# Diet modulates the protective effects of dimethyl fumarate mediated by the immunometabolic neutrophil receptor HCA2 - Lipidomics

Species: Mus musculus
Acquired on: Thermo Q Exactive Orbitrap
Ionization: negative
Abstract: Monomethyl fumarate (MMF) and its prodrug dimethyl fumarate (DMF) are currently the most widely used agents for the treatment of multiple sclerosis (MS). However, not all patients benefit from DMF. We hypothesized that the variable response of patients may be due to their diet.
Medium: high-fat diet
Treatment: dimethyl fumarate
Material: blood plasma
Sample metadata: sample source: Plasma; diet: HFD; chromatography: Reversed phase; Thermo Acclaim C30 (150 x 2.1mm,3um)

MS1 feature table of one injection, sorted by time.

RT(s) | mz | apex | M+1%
466 | 1132.4646 | 3.1e5 | 54
466 | 932.5635 | 2.6e5 | 51
466 | 862.5599 | 1.9e5 | 60
466 | 946.4746 | 1.8e5 | 69
466 | 1871.0329 | 1.4e5 | -
466 | 1258.4811 | 1.3e5 | -
470 | 1800.0555 | 5.3e5 | -
473 | 703.5390 | 6.2e5 | -
473 | 1732.0678 | 6.1e5 | -
473 | 1717.0465 | 5.7e5 | 59
473 | 1129.4673 | 4.9e5 | -
473 | 957.4425 | 4.4e5 | -
473 | 1808.0126 | 1.9e5 | -
473 | 942.4974 | 1.6e5 | -
473 | 939.5210 | 1.3e5 | -
473 | 378.1528 | 1.0e5 | -
475 | 1775.0473 | 5.0e5 | 116
475 | 771.5180 | 4.9e5 | 43
475 | 1651.0952 | 3.1e5 | -
475 | 1844.0411 | 3.1e5 | 53
475 | 1912.0319 | 2.7e5 | -
475 | 759.5651 | 1.7e5 | -
475 | 405.1888 | 1.7e5 | -
475 | 2521.5750 | 1.6e5 | -
475 | 871.5436 | 1.4e5 | -
475 | 2500.6026 | 8.6e4 | -
475 | 603.4848 | 8.3e4 | -
475 | 1819.0349 | 8.0e4 | -
477 | 1632.1185 | 6.6e5 | 101
477 | 840.5741 | 5.7e5 | 59
477 | 712.4917 | 4.7e5 | 38
477 | 1582.1038 | 3.2e5 | 110
477 | 843.5485 | 2.9e5 | -
477 | 1109.6932 | 2.7e5 | -
477 | 1765.0303 | 2.7e5 | -
477 | 2514.6213 | 2.6e5 | -
477 | 1041.4801 | 2.4e5 | -
477 | 782.5333 | 2.0e5 | -
477 | 2546.5808 | 1.9e5 | -
477 | 1881.0640 | 1.7e5 | -
